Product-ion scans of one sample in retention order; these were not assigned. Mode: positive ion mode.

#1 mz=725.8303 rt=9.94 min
157.1200 24
216.9218 38
226.9510 29
371.2438 26
496.3254 40
525.3422 24
712.4590 32
722.1271 25
722.3856 31
722.4730 98
722.5541 568
722.7019 65
722.8074 47
722.9598 164
723.1357 32
723.2217 252
723.4690 243
723.5552 379
723.7076 110
723.9617 90
724.1254 113
724.2166 63
725.8311 999

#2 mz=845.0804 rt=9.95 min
117.0915 8
175.1362 8
186.1259 9
389.2480 8
447.2908 12
505.3351 11
563.3735 13
621.4143 8
679.4592 13
737.4947 7
795.5377 9
815.0321 8
815.5614 91
816.0628 54
816.5526 25
817.0664 7
826.0359 6
841.1927 13
841.5291 14
841.5747 21
841.9122 34
842.2462 25
842.5861 23
842.9159 8
843.2350 6
843.5700 40
845.0819 999

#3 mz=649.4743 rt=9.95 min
142.9390 31
164.9216 138
226.9528 35
232.9111 53
337.1049 999
338.1081 131
421.2679 62
422.2666 23
508.5082 22
509.4594 27
562.4395 50
563.4454 33
649.4740 493

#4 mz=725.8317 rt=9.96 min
164.9158 30
216.9234 34
226.9499 87
496.3328 30
640.4414 30
677.3903 27
708.7180 42
710.9423 29
711.9610 41
712.2205 33
722.1541 28
722.5505 525
722.7041 58
722.7996 35
722.9644 229
723.2132 327
723.3764 32
723.4717 296
723.5592 241
723.7206 225
723.9641 81
724.1316 107
724.2315 33
725.8311 999

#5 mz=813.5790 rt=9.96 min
117.0911 331
164.9217 141
175.1315 247
216.9259 151
226.9530 252
244.1629 146
331.2083 218
337.1076 160
389.2510 296
438.2903 164
447.2955 279
505.3403 298
506.3415 180
563.3712 250
621.4136 321
737.4979 225
787.4913 152
789.4790 132
793.0095 135
795.5407 224
809.5168 182
809.8470 312
810.1857 640
810.5298 405
811.5097 751
811.8455 999

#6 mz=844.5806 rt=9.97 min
99.0806 6
117.0916 9
389.2530 7
447.2944 10
505.3327 10
563.3741 8
621.4193 9
679.4577 8
737.4971 7
795.5385 6
815.5627 12
841.5786 12
841.9174 17
842.2460 7
842.5897 7
844.5807 999

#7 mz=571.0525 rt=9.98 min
90.9787 17
158.9622 13
161.0179 8
164.9200 39
175.1314 10
226.9528 14
322.8658 21
337.1047 13
380.2475 8
389.2565 11
390.8586 14
447.2975 12
505.3429 9
551.7141 8
571.0529 999

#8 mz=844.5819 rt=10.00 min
117.0910 8
157.1049 5
186.1257 6
389.2495 6
447.2925 9
505.3312 8
563.3757 8
621.4158 9
679.4600 6
737.5013 7
841.9142 6
842.2505 6
842.5801 6
844.5807 999

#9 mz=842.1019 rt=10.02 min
87.0450 229
99.0825 172
117.0914 555
157.1040 252
157.1229 225
175.1335 671
186.1260 516
215.1457 251
226.9527 381
233.1764 356
331.2130 252
389.2512 780
447.2926 999
505.3334 713
506.3342 258
563.3727 727
564.3797 317
621.4177 906
622.4136 215
679.4598 682
680.4625 359
737.5026 522
738.5061 266
795.5427 508
796.5472 205
839.5516 320

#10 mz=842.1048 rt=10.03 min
99.0808 203
115.0773 350
117.0911 579
157.1069 384
175.1347 464
186.1263 518
215.1478 214
226.9528 255
233.1754 339
313.1971 171
331.2112 199
389.2527 699
447.2940 839
448.2981 257
505.3375 886
506.3362 240
563.3747 858
564.3777 221
621.4162 793
622.4201 261
679.4589 999
680.4585 279
737.4976 599
738.5048 229
795.5411 444
796.5399 243
819.8667 194
839.5545 207

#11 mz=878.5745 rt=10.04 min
843.5742 49
844.0739 30
844.5814 999
844.9486 21
845.0840 877
845.5856 529
846.0850 186
846.5873 34

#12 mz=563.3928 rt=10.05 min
90.9761 285
117.0917 69
158.9661 494
226.9526 999
310.3162 63
351.2253 90
380.2489 71
389.2557 194
409.2708 75
438.2912 80
438.7890 82
447.2903 121
467.3041 102
505.3259 64
554.3783 56
560.5183 80
561.0198 67
561.3922 137

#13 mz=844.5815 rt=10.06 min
117.0919 6
175.1332 5
389.2518 6
447.2930 7
505.3340 8
563.3743 7
621.4176 8
679.4586 7
737.4998 6
844.5809 999

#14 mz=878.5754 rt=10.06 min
843.5653 47
844.0796 39
844.5801 999
845.0822 951
845.5847 550
846.0872 229
846.5859 67

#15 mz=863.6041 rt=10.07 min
99.0825 289
115.0764 344
117.0916 999
157.1062 464
157.1226 632
175.1338 700
186.1261 646
215.1441 351
233.1756 482
313.1985 202
331.2118 236
371.2406 197
389.2525 845
447.2932 796
448.2995 246
505.3362 883
506.3386 252
563.3739 620
564.3790 217
621.4171 621
622.4158 201
679.4562 524
680.4609 225
737.5035 580
795.5402 462
796.5489 213
829.5624 202
853.5798 243

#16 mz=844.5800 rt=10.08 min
117.0917 6
389.2498 6
447.2921 9
505.3329 8
563.3763 7
621.4147 8
679.4601 8
737.5004 5
844.5806 999

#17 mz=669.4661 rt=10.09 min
158.9669 19
173.1550 16
226.9531 67
265.9661 24
620.4386 30
653.4192 25
666.0881 15
666.4349 25
666.5021 19
667.4329 68
667.6645 30
667.7661 41
667.9258 78
669.4657 999

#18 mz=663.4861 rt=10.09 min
128.0314 40
158.9655 36
164.9196 15
226.9514 48
256.9643 17
421.2699 59
422.2722 27
435.2804 20
457.3213 29
458.3302 28
522.5264 27
576.4586 112
577.4512 32
619.4224 23
645.4723 25
646.4734 22
660.4128 30
660.6714 15
660.9211 19
661.1738 22
661.3930 23
661.4434 34
661.8969 16
661.9369 17
663.4893 999

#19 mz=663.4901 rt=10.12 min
128.0329 29
158.9649 9
164.9216 7
226.9511 21
334.2310 16
403.2580 13
421.2675 139
422.2698 18
435.2804 15
457.3262 52
458.3297 8
530.4512 8
558.4487 13
576.4600 110
577.4630 36
578.4611 7
594.5063 12
601.4894 8
619.4221 7
645.4797 40
646.4850 13
660.4322 8
660.6819 8
660.9216 7
661.1763 8
661.3929 7
661.4394 10
663.4902 999

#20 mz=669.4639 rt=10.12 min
90.9786 9
158.9665 13
173.1548 10
226.9514 18
620.4338 7
622.4157 7
653.9249 12
666.4261 12
666.5002 32
667.4321 27
667.5081 11
667.6614 10
667.7697 27
667.9324 77
669.4665 999

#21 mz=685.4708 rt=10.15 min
90.9771 41
216.9262 77
226.9577 39
287.1956 72
413.2410 110
414.2360 40
443.2517 86
483.3405 75
484.3423 38
550.4819 114
655.4627 575
656.4684 172
657.4637 39
667.9374 119
668.1769 89
668.4321 78
668.6918 59
681.9684 48
682.2024 33
682.4514 76
682.6872 30
682.7918 462
682.9285 36
683.1292 448
683.4547 319
683.7938 150
683.9291 39
685.4738 999

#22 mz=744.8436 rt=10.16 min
129.9889 19
164.9221 28
186.1265 20
226.9518 31
409.2634 22
457.3268 21
483.3367 19
655.4594 20
679.4599 30
685.4749 98
686.4702 37
697.4670 19
721.8246 18
726.4751 29
726.7285 37
726.9706 40
727.1555 17
740.7429 15
741.4836 54
741.8305 42
742.1630 39
742.5110 48
742.7042 29
742.7972 19
742.9894 30
743.2071 20
743.2690 17
744.8460 999

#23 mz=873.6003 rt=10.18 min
175.1331 7
186.1248 9
215.1446 5
244.1676 5
389.2529 9
447.2926 12
505.3322 7
563.3775 8
621.4202 7
679.4567 9
737.5038 6
738.4976 6
795.5468 7
844.5790 26
845.0836 20
845.5888 5
853.5626 5
853.8994 5
869.5820 5
873.6015 999

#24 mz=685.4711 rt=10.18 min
142.9405 47
216.9261 46
226.9529 74
287.1966 112
359.2688 45
413.2400 145
414.2410 47
443.2495 82
483.3409 51
540.4383 79
550.4813 97
655.4617 503
656.4682 183
657.4647 40
667.9317 48
668.1915 61
668.4381 42
681.9562 43
682.1103 36
682.4402 87
682.6822 73
682.7894 548
683.0654 50
683.1266 565
683.4611 412
683.7932 157
683.9156 51
685.4731 999

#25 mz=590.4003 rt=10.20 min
142.9390 51
409.2670 7
447.2943 9
505.3404 5
511.2911 7
587.3688 5
587.5470 36
588.5463 18
590.3999 999

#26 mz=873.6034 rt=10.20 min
117.0917 6
157.1066 5
186.1257 8
233.1743 7
389.2502 8
447.2927 7
505.3327 9
563.3759 12
621.4102 7
679.4589 7
738.5043 5
795.5413 6
844.5777 7
853.5896 5
873.6013 999

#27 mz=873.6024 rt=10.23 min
117.0918 6
186.1260 6
389.2516 7
447.2931 9
505.3338 9
563.3757 8
621.4176 8
679.4611 8
737.4984 7
873.6015 999

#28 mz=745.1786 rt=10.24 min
164.9228 28
175.1316 13
226.9498 22
265.9636 20
409.2646 28
438.2900 17
438.7859 15
447.2837 12
467.3055 15
496.8274 14
525.3519 12
583.9032 16
621.4070 13
679.4488 12
726.4665 36
726.7203 33
726.9813 28
727.2282 24
727.4773 19
741.4880 23
742.8049 33
743.1321 15
743.4783 19
745.1790 999

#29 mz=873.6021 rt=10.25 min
117.0912 6
389.2529 6
447.2916 7
505.3328 8
563.3749 9
621.4167 8
679.4589 9
737.4996 8
873.6011 999

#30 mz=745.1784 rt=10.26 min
157.1249 11
186.1304 17
226.9484 26
265.9647 20
380.2511 15
409.2686 13
438.2866 28
447.2901 15
467.3017 11
467.8127 11
496.3257 23
583.3893 15
697.4774 11
715.7121 14
715.9593 10
726.4673 35
726.7258 27
726.9672 23
727.2209 18
727.4701 17
741.4810 19
741.9936 11
742.7701 12
742.8143 18
743.1382 19
743.4634 22
743.5236 17
745.1774 999

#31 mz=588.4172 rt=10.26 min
117.0916 377
142.9398 620
175.1360 396
233.1751 359
313.2035 443
389.2507 873
409.2654 502
409.7731 479
438.2918 700
447.2941 999
448.2955 530
467.3101 571
496.3341 434
505.3329 919
563.3737 802

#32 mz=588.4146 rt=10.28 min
117.0938 343
142.9392 820
216.9223 421
226.9504 295
313.2043 309
380.2446 466
389.2527 999
409.2666 646
438.2880 395
447.2923 917
505.3365 448
563.3740 549
564.3828 305

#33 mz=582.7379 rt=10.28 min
107.9697 49
117.0932 67
142.9398 434
158.9677 49
164.9212 999
165.9236 39
166.9223 55
175.1310 38
226.9527 76
313.1983 44
330.8886 47
342.2160 43
380.2483 59
380.7482 48
389.2545 47
409.2650 81
409.7716 63
438.2905 137
438.7915 58
447.2928 138
467.3112 81
467.8188 44
496.3316 47
505.3320 64
545.3625 48
580.0604 116
580.3859 87
580.7220 81

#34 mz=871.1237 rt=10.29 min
117.0916 680
157.1063 386
157.1216 319
175.1335 566
186.1255 560
215.1472 400
233.1764 349
244.1680 262
273.1858 214
331.2137 301
371.2401 252
389.2479 739
447.2938 952
505.3357 759
506.3396 222
563.3765 946
564.3785 327
621.4160 999
622.4213 295
679.4581 970
680.4643 321
737.5008 701
738.4988 354
795.5458 640
796.5450 259
853.5828 392
868.5747 476
868.9080 272

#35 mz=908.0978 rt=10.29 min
226.9525 30
872.5915 31
873.0959 40
873.6002 999
874.1030 860
874.6047 436
875.1052 192
875.6089 72

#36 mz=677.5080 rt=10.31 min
128.0317 24
226.9535 15
265.9632 13
270.9791 12
337.1053 132
338.1093 14
348.2533 12
365.1357 235
366.1374 41
417.2784 9
435.2808 105
436.2819 19
471.3410 19
590.4730 76
591.4795 48
592.4803 9
615.5059 9
653.4326 9
653.7656 24
654.4429 11
657.4293 12
659.4947 20
660.4979 13
674.9367 12
675.1919 12
675.4454 13
675.6823 9
677.5059 999

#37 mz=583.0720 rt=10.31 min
107.9655 74
142.9388 318
158.9656 136
164.9212 999
166.9183 122
175.1348 99
226.9545 121
308.9087 71
313.2018 78
342.2027 72
342.7238 69
348.9045 78
351.2298 105
380.2456 120
389.2525 144
409.2680 107
409.7719 164
447.2887 177
467.3098 178
467.8116 93
496.3189 95
496.8288 88
554.3735 89
563.3793 143
580.0464 148
580.3900 138
580.7240 80
581.4141 76

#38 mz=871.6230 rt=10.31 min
117.0922 637
157.1052 391
157.1220 311
175.1336 619
186.1254 525
233.1754 250
244.1647 207
273.1879 252
331.2159 204
371.2421 236
389.2513 601
447.2912 999
448.2956 299
505.3330 778
563.3739 794
564.3765 243
621.4189 837
622.4220 330
679.4588 927
680.4659 355
737.4987 840
738.5024 463
795.5432 571
853.5823 434
868.2493 220
868.5745 294
868.9114 327
871.6113 252

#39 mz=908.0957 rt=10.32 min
226.9525 34
873.0888 22
873.6013 999
874.1030 806
874.6059 456
875.1066 222
875.6047 71
876.1144 22

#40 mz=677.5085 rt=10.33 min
90.9776 13
128.0336 18
142.9416 11
216.9227 12
226.9509 21
265.9610 15
337.1056 151
338.1069 32
348.2542 23
365.1375 255
366.1399 59
417.2697 16
435.2842 137
436.2830 26
471.3433 43
472.3468 16
572.4688 15
590.4739 79
591.4766 26
653.4475 12
653.7742 11
654.1143 14
656.9198 18
659.4893 31
660.4922 11
675.1774 15
675.4368 25
677.5042 999

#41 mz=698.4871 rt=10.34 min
90.9775 8
115.1108 8
158.9640 16
173.1563 10
226.9520 57
287.1953 11
362.9270 7
427.2510 17
428.2574 8
457.2620 16
497.3584 16
564.4977 140
565.4988 40
627.4323 10
669.4794 85
670.4794 37
673.1235 8
682.4501 20
682.7047 15
682.9499 18
694.9616 7
695.4355 9
696.4388 12
696.8091 14
696.9434 15
698.4871 999

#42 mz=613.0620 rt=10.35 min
90.9729 29
158.9668 30
164.9199 58
216.9197 34
589.9988 29
590.0643 389
590.4022 444
590.7358 337
591.0684 104
591.3936 30
609.4139 289
609.7471 999
610.0822 659
610.4145 292
610.7531 146
611.0842 45
611.3469 29

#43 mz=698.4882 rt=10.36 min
90.9773 12
115.1115 6
226.9508 44
287.1953 23
419.2483 7
427.2548 19
428.2546 7
457.2690 11
497.3557 17
554.4460 7
564.4968 110
565.4975 39
627.4354 11
628.4500 6
637.4826 8
669.4775 83
670.4803 26
671.4722 6
682.4536 19
682.6917 17
682.9254 11
682.9599 14
683.1967 10
695.4548 6
696.4561 8
696.7966 15
696.9348 7
698.4869 999

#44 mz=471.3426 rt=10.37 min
90.9778 36
104.9930 395
119.0084 126
129.9880 128
133.0239 131
197.9758 36
265.9645 43
337.1057 43
411.3226 88
471.3420 999

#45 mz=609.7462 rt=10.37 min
104.9934 46
117.0884 9
119.0106 10
226.9530 13
389.2517 9
411.3218 8
467.8142 9
471.3425 297
472.3488 95
473.3437 14
554.3659 7
563.3729 8
590.0640 48
590.4023 67
590.7400 29
591.0686 14
607.9172 15
608.1548 14
609.7472 999

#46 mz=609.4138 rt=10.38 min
90.9760 11
104.9936 49
119.0074 8
129.9875 9
164.9223 8
380.2430 7
389.2532 12
411.3212 11
447.2972 19
467.3113 10
471.2671 9
471.3424 227
472.3425 61
473.3513 9
496.3173 8
505.3356 15
539.3325 6
590.0671 32
590.3989 28
590.7384 18
606.4462 15
607.4536 7
607.9089 7
609.4132 999

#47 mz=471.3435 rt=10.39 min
104.9935 470
119.0076 121
129.9897 195
158.9633 42
265.9621 60
337.1059 76
411.3246 137
471.3420 999

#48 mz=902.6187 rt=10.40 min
117.0915 9
157.1242 8
158.9642 5
175.1351 10
186.1252 6
226.9519 26
389.2502 7
447.2955 8
505.3366 10
563.3717 9
621.4179 10
679.4634 6
680.4564 5
737.4974 8
795.5480 8
796.5434 5
853.5838 5
873.6003 32
874.1022 21
874.6061 11
900.6514 7
902.6229 999

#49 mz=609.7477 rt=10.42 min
104.9918 11
389.2492 6
438.2901 6
447.2892 6
467.3045 5
471.3419 68
472.3432 20
505.3334 6
563.3784 7
590.4064 5
609.7471 999

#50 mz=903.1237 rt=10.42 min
175.1341 7
226.9512 7
389.2563 6
447.2939 9
505.3439 7
563.3738 7
621.4183 8
679.4550 9
699.4854 6
737.4987 11
795.5416 7
873.6010 12
874.0975 10
901.6132 76
903.1248 999

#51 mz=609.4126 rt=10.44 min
389.2521 7
447.2912 7
471.3409 11
563.3748 6
609.4127 999

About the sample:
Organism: Homo sapiens
MS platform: impact
Preparation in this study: C18 reversed-phase UHPLC on a Bruker Maxis Impact, positive polarity LC-MS/MS. Solvent blanks, standard mixes and swab blanks run alongside samples.
Material: Stool
Method: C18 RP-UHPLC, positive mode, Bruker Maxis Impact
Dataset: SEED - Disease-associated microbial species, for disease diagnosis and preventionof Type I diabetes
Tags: SEED Grants, GNPS, Metabolomics, Type 1 Diabetes
